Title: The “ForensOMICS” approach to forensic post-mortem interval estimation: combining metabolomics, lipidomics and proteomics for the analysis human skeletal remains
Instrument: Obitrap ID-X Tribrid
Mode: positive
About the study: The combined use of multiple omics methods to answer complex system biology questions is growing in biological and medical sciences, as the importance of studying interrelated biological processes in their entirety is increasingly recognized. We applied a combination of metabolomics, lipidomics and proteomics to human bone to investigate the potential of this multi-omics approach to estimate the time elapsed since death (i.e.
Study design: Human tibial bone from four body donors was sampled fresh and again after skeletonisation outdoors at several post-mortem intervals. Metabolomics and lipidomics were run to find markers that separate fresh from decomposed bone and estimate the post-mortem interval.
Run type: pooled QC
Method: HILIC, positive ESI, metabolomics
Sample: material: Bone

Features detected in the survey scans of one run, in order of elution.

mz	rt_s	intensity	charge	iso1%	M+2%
594.1435	158	3.2e5	-	-	-
256.1745	158	3.2e5	-	-	-
340.2838	158	3.1e5	-	-	-
532.1801	158	2.9e5	-	-	-
284.2058	158	2.6e5	-	-	-
329.3152	158	2.6e5	-	-	-
292.2261	158	2.2e5	-	-	-
525.2867	158	2.2e5	-	-	-
428.3359	158	2.0e5	-	-	-
569.3126	158	1.7e5	-	-	-
139.1350	158	1.5e5	-	-	-
294.1051	158	1.5e5	-	-	-
394.2121	158	1.1e5	-	-	-
298.1751	158	1.1e5	-	-	-
459.2792	158	1.0e5	-	-	-
379.2951	158	7.7e4	-	-	-
139.0861	158	7.6e4	-	-	-
240.1797	159	3.9e5	-	-	-
213.1226	159	2.0e5	-	-	-
129.1017	159	9.8e4	-	-	-
326.2678	159	5.3e4	-	-	-
379.2483	159	3.4e5	2	33	-
784.4871	159	3.4e5	1	36	-
290.2680	159	3.2e5	-	-	-
835.3722	159	3.2e5	1	46	70
146.0595	159	2.8e5	-	-	-
166.0857	159	2.2e5	-	-	-
370.7351	159	2.2e5	-	-	-
278.2105	159	1.8e5	-	-	-
115.0861	159	1.5e5	-	-	-
307.2368	159	1.1e5	-	-	-
290.2106	159	8.7e4	-	-	-
323.2683	159	6.3e4	-	-	-
268.1532	159	6.2e4	-	-	-
650.3929	159	5.6e4	-	-	-
306.2053	160	2.1e5	-	-	-
392.7481	160	1.9e5	2	49	-
414.7609	160	1.4e5	-	-	-
294.2053	160	1.2e5	-	-	-
818.0058	160	1.1e5	-	-	-
414.3206	160	1.1e5	-	-	-
301.1859	160	9.0e4	-	-	-
230.2471	160	8.0e4	-	-	-
357.1760	160	7.4e4	-	-	-
598.0838	160	5.3e4	-	-	-
454.3517	160	2.6e5	-	-	-
274.2731	160	2.1e5	-	-	-
826.5182	160	1.5e5	2	79	-
186.0754	160	1.2e5	-	-	-
230.2107	160	1.1e5	-	-	-
446.2900	160	1.0e5	-	-	-
338.1676	160	6.6e4	-	-	-
828.5129	161	3.5e5	1	31	-
301.2838	161	3.0e5	-	-	-
872.5387	161	2.4e5	1	46	-
484.3618	161	1.4e5	-	-	-
316.1856	161	1.2e5	-	-	-
311.1682	161	1.1e5	-	-	-
143.0810	161	1.0e5	-	-	-
339.2634	161	9.7e4	-	-	-
281.2213	161	8.6e4	-	-	-
656.5287	161	6.0e4	-	-	-
277.1901	161	6.0e4	-	-	-
115.0497	162	2.3e5	-	-	-
916.5648	162	1.8e5	1	45	-
286.2730	162	9.4e4	-	-	-
132.1014	162	8.9e4	-	-	-
300.2160	162	5.3e4	-	-	-
425.3103	162	5.2e4	-	-	-
287.2068	162	5.2e4	-	-	-
225.1226	162	4.1e5	-	-	-
604.3516	162	3.7e5	1	24	-
648.3779	162	3.5e5	1	41	-
692.4035	162	3.4e5	1	33	15
736.4296	162	2.9e5	1	29	-
560.3255	162	2.7e5	1	20	-
440.3360	162	2.4e5	-	-	-
960.5911	162	2.1e5	1	45	-
516.2997	162	2.1e5	-	-	-
472.2738	162	1.8e5	-	-	-
264.1948	162	1.6e5	-	-	-
242.1490	162	1.6e5	-	-	-
705.0096	162	1.4e5	-	-	-
780.4551	162	1.2e5	1	46	-
638.9701	162	1.2e5	-	-	-
754.4718	162	1.2e5	-	-	-
771.0482	162	1.1e5	-	-	-
429.3409	162	1.0e5	-	-	-
818.5059	162	9.9e4	-	-	-
810.9968	162	9.9e4	2	60	-
421.2584	162	9.4e4	-	-	-
424.2181	162	9.2e4	-	-	-
265.1151	162	9.1e4	-	-	-
159.0759	162	8.7e4	-	-	-
436.7738	162	8.6e4	-	-	-
435.2843	162	7.1e4	-	-	-
877.6617	162	6.4e4	-	-	-
226.1178	162	5.8e4	-	-	-
412.3048	162	5.6e4	-	-	-
651.1186	162	5.5e4	-	-	-
332.3300	162	5.5e4	-	-	-
297.2414	162	5.3e4	-	-	-
182.1896	163	3.2e5	-	-	-
280.1897	163	2.7e5	1	16	-
278.1466	163	9.2e4	-	-	-
443.2714	163	9.2e4	-	-	-
211.0682	163	8.7e4	-	-	-
110.0596	163	7.9e4	-	-	-
309.1545	163	7.1e4	-	-	-
426.3201	163	5.3e4	-	-	-
144.0650	163	7.0e4	-	-	-
198.1270	164	1.3e5	-	-	-
256.1646	164	8.2e4	-	-	-
352.1470	164	7.5e4	-	-	-
167.1173	164	6.1e4	-	-	-
305.2212	164	6.0e4	-	-	-
257.2214	164	2.9e5	1	22	-
155.1537	164	8.3e4	-	-	-
239.1380	164	7.8e4	-	-	-
140.0700	164	6.5e4	-	-	-
257.1486	166	2.3e5	-	-	-
330.1648	166	2.1e5	-	-	-
481.3622	166	1.5e5	-	-	-
212.1174	166	1.4e5	-	-	-
227.1382	166	1.3e5	-	-	-
170.9692	166	1.3e5	-	-	-
255.1330	166	1.1e5	-	-	-
356.2786	166	1.0e5	-	-	-
366.2269	166	9.2e4	-	-	-
298.1387	166	9.0e4	-	-	-
286.1751	166	7.8e4	-	-	-
800.5578	166	7.5e4	-	-	-
636.7784	166	6.7e4	-	-	-
924.1372	166	6.5e4	-	-	-
655.0779	166	6.5e4	-	-	-
364.2474	166	6.4e4	-	-	-
349.2478	166	5.8e4	-	-	-
760.4601	166	5.2e4	-	-	-
409.2689	166	2.5e5	1	32	-
220.0960	166	1.6e5	-	-	-
209.0913	166	6.2e4	-	-	-
651.4539	166	5.6e4	-	-	-
252.1585	167	3.8e5	1	20	-
245.0694	167	2.4e5	-	-	-
153.0653	167	1.2e5	-	-	-
260.2211	167	1.2e5	-	-	-
196.1073	167	7.0e4	-	-	-
150.1272	167	5.3e4	-	-	-
431.3105	167	2.2e5	1	23	-
199.1070	167	1.9e5	-	-	-
323.2319	167	1.6e5	-	-	-
185.1278	167	1.4e5	-	-	-
166.0856	167	1.3e5	-	-	-
173.0915	167	1.2e5	-	-	-
120.0803	167	1.1e5	-	-	-
167.1061	167	1.0e5	-	-	-
290.2065	167	9.5e4	-	-	-
227.1494	167	8.3e4	-	-	-
812.5023	167	7.4e4	-	-	-
478.3143	167	6.7e4	-	-	-
331.1597	167	6.2e4	-	-	-
497.3575	167	5.9e4	-	-	-
250.1793	168	7.9e4	-	-	-
413.2387	168	5.9e4	-	-	-
216.1335	168	5.7e4	-	-	-
427.3885	168	2.2e5	1	34	-
416.2133	168	6.9e4	-	-	-
279.1307	168	6.0e4	-	-	-
216.1951	169	2.6e5	-	-	-
238.1430	169	2.3e5	-	-	-
259.1644	169	1.9e5	-	-	-
449.6230	169	1.5e5	3	75	-
197.0914	169	1.0e5	-	-	-
116.0701	169	9.2e4	-	-	-
303.2020	169	8.8e4	-	-	-
357.1760	169	8.7e4	-	-	-
266.1741	169	8.6e4	-	-	-
171.1122	169	8.4e4	-	-	-
379.1585	169	8.3e4	-	-	-
281.1463	169	8.0e4	-	-	-
458.6230	169	7.4e4	3	103	-
291.2059	169	7.0e4	-	-	-
626.3951	169	6.8e4	-	-	-
169.0966	169	6.5e4	-	-	-
444.2803	169	5.7e4	-	-	-
264.0947	169	5.6e4	-	-	-
813.0043	169	5.5e4	-	-	-
229.1175	169	5.4e4	-	-	-
278.1742	169	5.3e4	-	-	-
324.1535	169	5.3e4	-	-	-
921.6882	169	5.1e4	-	-	-
215.1383	169	5.1e4	-	-	-
473.2984	170	1.0e5	-	-	-
242.1491	170	8.8e4	-	-	-
173.1279	170	8.2e4	-	-	-
410.1704	170	1.3e5	-	-	-
597.7491	170	6.3e4	-	-	-
441.2333	170	5.7e4	-	-	-
487.9734	171	1.0e5	3	95	-
282.1428	171	7.7e4	-	-	-
